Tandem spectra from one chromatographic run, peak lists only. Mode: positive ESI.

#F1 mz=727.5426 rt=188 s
	309.210 (14)
	323.224 (27)
	383.249 (9)
	443.267 (18)
	607.497 (31)
	667.518 (100)
	727.540 (9)

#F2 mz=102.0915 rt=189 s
	58.068 (10)
	60.048 (100)
	60.085 (16)
	74.098 (5)
	102.093 (80)

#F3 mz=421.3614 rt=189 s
	59.066 (1)
	146.982 (3)
	169.026 (4)
	313.011 (1)
	314.002 (8)
	321.148 (1)
	326.041 (8)
	339.188 (2)
	339.205 (3)
	403.360 (1)
	421.366 (100)

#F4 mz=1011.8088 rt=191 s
	309.209 (5)
	635.491 (3)
	653.504 (3)
	667.518 (100)
	727.541 (14)
	1011.812 (94)

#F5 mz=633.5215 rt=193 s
	59.063 (100)
	102.128 (14)
	121.102 (12)
	181.080 (11)
	289.106 (42)
	289.168 (19)
	353.188 (43)
	573.224 (26)
	573.288 (13)
	573.329 (26)
	573.376 (13)
	575.459 (20)
	597.378 (27)
	615.422 (32)
	616.192 (80)
	631.403 (21)

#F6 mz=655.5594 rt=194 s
	526.186 (4)
	582.251 (17)
	638.316 (100)
	655.560 (16)

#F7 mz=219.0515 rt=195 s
	54.985 (3)
	71.951 (14)
	98.977 (100)
	159.001 (18)
	159.029 (6)
	159.037 (25)

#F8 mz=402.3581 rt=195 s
	59.067 (4)
	69.077 (1)
	74.103 (4)
	88.113 (5)
	101.061 (1)
	129.052 (3)
	156.141 (10)
	174.151 (20)
	269.249 (18)
	282.122 (4)
	311.298 (2)
	367.312 (8)
	384.347 (1)
	385.241 (4)
	385.330 (13)
	402.356 (100)

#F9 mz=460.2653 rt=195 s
	69.035 (4)
	119.087 (63)
	135.080 (30)
	156.135 (4)
	157.044 (6)
	281.133 (16)
	415.213 (65)
	460.269 (100)

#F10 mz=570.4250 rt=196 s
	89.063 (3)
	119.068 (2)
	125.129 (2)
	133.088 (2)
	147.073 (5)
	279.138 (3)
	363.373 (6)
	367.205 (3)
	385.198 (6)
	385.207 (5)
	385.219 (12)
	414.960 (4)
	428.982 (4)
	445.005 (4)
	459.022 (3)
	466.248 (4)
	481.441 (3)
	489.467 (11)
	499.430 (5)
	499.458 (14)
	517.451 (8)
	517.470 (26)
	535.474 (44)
	553.273 (4)
	553.392 (3)
	553.423 (2)
	553.491 (14)
	570.422 (100)

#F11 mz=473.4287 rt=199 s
	59.064 (32)
	88.113 (23)
	301.143 (5)
	413.266 (100)
	414.264 (3)
	415.270 (5)
	473.432 (21)

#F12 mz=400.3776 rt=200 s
	74.099 (4)
	85.105 (3)
	88.082 (3)
	88.114 (40)
	199.066 (3)
	271.153 (4)
	298.210 (3)
	299.162 (5)
	300.170 (3)
	311.294 (90)
	311.319 (4)
	365.225 (3)
	383.218 (3)
	383.266 (3)
	383.314 (6)
	400.377 (100)

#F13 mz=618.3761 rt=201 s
	88.114 (100)
	119.087 (5)
	319.232 (6)
	337.229 (14)
	340.250 (9)
	382.136 (5)
	500.143 (14)
	559.167 (18)
	562.262 (6)
	562.286 (6)
	600.470 (9)
	601.348 (13)

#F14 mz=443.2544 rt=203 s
	323.222 (16)
	338.999 (10)
	383.242 (3)
	443.253 (100)

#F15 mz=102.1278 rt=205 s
	58.069 (9)
	60.048 (88)
	60.084 (15)
	74.099 (3)
	102.130 (100)

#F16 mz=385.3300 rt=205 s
	59.065 (37)
	83.051 (7)
	102.130 (24)
	137.139 (46)
	324.333 (100)
	368.358 (61)

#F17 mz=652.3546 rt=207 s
	59.064 (1)
	88.076 (1)
	88.113 (20)
	184.070 (2)
	548.226 (3)
	634.190 (1)
	652.358 (100)

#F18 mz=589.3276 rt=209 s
	59.063 (12)
	59.084 (1)
	413.276 (1)
	504.373 (1)
	589.328 (100)

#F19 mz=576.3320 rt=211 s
	88.112 (3)
	119.087 (24)
	133.066 (9)
	235.154 (8)
	243.095 (6)
	263.125 (6)
	279.232 (3)
	307.124 (7)
	397.206 (14)
	411.164 (9)
	475.031 (6)
	516.196 (3)
	517.313 (4)
	523.058 (4)
	531.278 (100)
	541.466 (4)
	558.462 (7)
	559.287 (6)
	559.308 (4)
	559.466 (26)
	559.486 (8)
	576.341 (51)

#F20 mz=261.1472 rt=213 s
	54.991 (4)
	88.074 (3)
	98.976 (100)
	99.977 (19)
	139.008 (3)
	140.002 (35)
	141.002 (10)
	141.010 (19)
	141.043 (26)
	158.994 (12)
	159.032 (22)
	160.002 (21)
	160.038 (25)
	180.983 (7)
	191.089 (4)
	200.060 (5)
	201.065 (20)
	201.104 (5)
	216.974 (5)
	220.053 (6)
	226.111 (4)
	244.159 (5)

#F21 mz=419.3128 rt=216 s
	57.076 (2)
	59.067 (1)
	71.087 (4)
	85.096 (3)
	109.100 (4)
	149.025 (13)
	251.041 (2)
	275.166 (1)
	293.177 (2)
	307.113 (3)
	361.266 (4)
	363.180 (3)
	366.336 (1)
	375.318 (16)
	375.335 (12)
	401.344 (3)
	419.313 (100)

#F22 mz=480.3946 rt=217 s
	84.085 (4)
	88.115 (100)
	89.119 (43)
	167.069 (5)
	184.076 (17)
	195.126 (9)
	268.994 (10)
	281.054 (14)
	372.980 (75)
	403.373 (4)
	420.246 (13)
	427.354 (17)
	439.225 (4)
	445.345 (4)
	445.370 (24)
	463.136 (40)
	463.214 (36)
	463.352 (18)
	463.399 (34)
	480.400 (98)

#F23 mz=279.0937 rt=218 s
	98.976 (100)
	149.021 (26)
	158.996 (53)
	159.033 (43)
	173.055 (9)
	201.045 (39)
	219.045 (17)
	219.087 (12)
	279.091 (79)

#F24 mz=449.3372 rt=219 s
	59.064 (63)
	417.333 (2)
	449.338 (100)

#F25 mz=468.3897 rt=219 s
	88.113 (2)
	89.060 (16)
	133.089 (13)
	177.108 (5)
	239.148 (9)
	283.175 (59)
	451.353 (23)
	468.384 (100)

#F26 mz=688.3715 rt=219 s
	149.034 (51)
	177.101 (23)
	233.096 (11)
	261.133 (6)
	285.169 (53)
	431.222 (78)
	503.313 (23)
	511.256 (15)
	549.275 (57)
	551.295 (76)
	566.131 (8)
	671.326 (54)
	671.365 (9)
	688.377 (100)

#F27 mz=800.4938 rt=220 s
	59.061 (5)
	184.076 (7)
	391.277 (2)
	392.277 (2)
	392.291 (1)
	782.554 (25)
	782.580 (11)
	800.494 (100)

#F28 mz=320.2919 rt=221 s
	59.067 (2)
	97.067 (1)
	98.978 (3)
	102.136 (1)
	123.080 (3)
	200.062 (2)
	285.141 (5)
	320.295 (100)

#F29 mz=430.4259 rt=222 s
	57.075 (8)
	59.064 (3)
	88.117 (7)
	95.093 (7)
	135.117 (3)
	149.137 (3)
	157.118 (7)
	165.093 (5)
	279.122 (9)
	297.277 (5)
	359.373 (17)
	377.369 (36)
	395.391 (100)
	413.367 (8)

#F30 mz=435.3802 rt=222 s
	109.103 (3)
	212.078 (2)
	352.197 (3)
	417.350 (7)
	417.374 (10)
	418.165 (2)
	435.379 (100)

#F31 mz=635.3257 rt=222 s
	163.110 (7)
	185.125 (1)
	219.176 (8)
	223.054 (1)
	243.164 (1)
	271.205 (1)
	279.111 (1)
	279.123 (1)
	335.174 (2)
	361.094 (2)
	417.156 (1)
	467.140 (11)
	523.189 (4)
	523.205 (9)
	573.136 (1)
	573.206 (2)
	579.239 (3)
	579.265 (16)
	579.291 (2)
	635.323 (100)

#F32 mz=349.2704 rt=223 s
	98.988 (3)
	119.084 (2)
	185.009 (4)
	213.101 (5)
	286.899 (8)
	296.918 (1)
	314.930 (1)
	332.005 (9)
	349.275 (100)

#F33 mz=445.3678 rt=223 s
	59.058 (4)
	59.069 (6)
	88.114 (4)
	147.018 (4)
	361.101 (9)
	445.362 (100)

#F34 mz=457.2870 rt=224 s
	59.063 (1)
	173.046 (2)
	285.178 (14)
	289.094 (12)
	323.227 (7)
	337.239 (20)
	345.159 (24)
	397.291 (17)
	401.216 (22)
	401.235 (26)
	457.288 (100)

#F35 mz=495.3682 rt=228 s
	323.348 (26)
	341.367 (8)
	413.267 (100)
	421.368 (9)
	453.348 (9)
	477.350 (3)
	495.364 (88)

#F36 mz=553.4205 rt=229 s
	59.064 (11)
	88.116 (1)
	141.129 (1)
	433.256 (2)
	493.259 (3)
	493.371 (1)
	517.467 (6)
	535.394 (1)
	535.460 (4)
	535.484 (1)
	553.422 (100)

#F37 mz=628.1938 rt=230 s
	207.032 (7)
	223.064 (26)
	266.999 (22)
	281.050 (19)
	297.083 (8)
	341.017 (18)
	355.069 (100)
	371.101 (97)
	429.089 (15)
	445.121 (23)
	593.159 (8)
	611.167 (6)
	628.195 (61)

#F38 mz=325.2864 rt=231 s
	69.074 (4)
	180.163 (6)
	180.175 (9)
	208.173 (32)
	226.184 (13)
	280.102 (11)
	308.261 (24)
	325.285 (100)

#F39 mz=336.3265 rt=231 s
	57.073 (4)
	67.053 (3)
	67.058 (14)
	69.069 (17)
	81.067 (5)
	81.075 (3)
	83.087 (3)
	88.116 (8)
	107.083 (5)
	109.100 (2)
	161.135 (4)
	301.288 (12)
	319.295 (56)
	336.323 (100)

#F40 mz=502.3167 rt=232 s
	88.114 (42)
	186.004 (3)
	442.100 (3)
	467.275 (5)
	467.362 (30)
	467.384 (4)
	502.317 (100)

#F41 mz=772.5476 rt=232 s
	184.072 (24)
	754.535 (100)
	772.548 (59)

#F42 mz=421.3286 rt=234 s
	256.997 (9)
	282.012 (10)
	285.978 (5)
	301.002 (18)
	313.999 (3)
	321.148 (5)
	326.035 (39)
	368.336 (6)
	404.138 (23)
	421.327 (100)

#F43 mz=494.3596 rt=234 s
	88.111 (2)
	102.130 (4)
	229.003 (4)
	322.344 (26)
	340.356 (18)
	340.367 (3)
	359.264 (2)
	476.350 (21)
	476.376 (1)
	477.290 (2)
	494.356 (100)

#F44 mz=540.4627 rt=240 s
	101.110 (8)
	102.128 (100)
	133.091 (6)
	327.201 (10)
	372.953 (47)
	413.256 (11)
	480.368 (18)
	523.434 (19)

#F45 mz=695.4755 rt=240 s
	219.170 (31)
	413.262 (5)
	460.283 (5)
	580.541 (100)
	635.261 (6)
	678.430 (5)
	678.453 (10)
	695.474 (29)

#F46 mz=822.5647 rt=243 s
	184.073 (20)
	804.551 (100)
	822.558 (88)

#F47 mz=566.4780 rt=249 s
	88.113 (21)
	161.131 (4)
	369.352 (100)
	479.369 (4)
	548.375 (4)
	566.472 (75)

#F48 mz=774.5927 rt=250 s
	184.073 (18)
	756.552 (100)

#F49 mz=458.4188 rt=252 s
	88.115 (100)
	285.173 (23)
	338.185 (8)
	398.292 (55)
	413.303 (19)
	441.313 (10)
	458.425 (88)

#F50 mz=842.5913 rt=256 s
	184.073 (18)
	674.438 (8)
	806.567 (42)
	824.578 (63)
	842.588 (100)

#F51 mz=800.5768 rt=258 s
	184.073 (18)
	782.566 (100)
	800.568 (54)

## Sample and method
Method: positive mode
Run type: pooled QC
Project: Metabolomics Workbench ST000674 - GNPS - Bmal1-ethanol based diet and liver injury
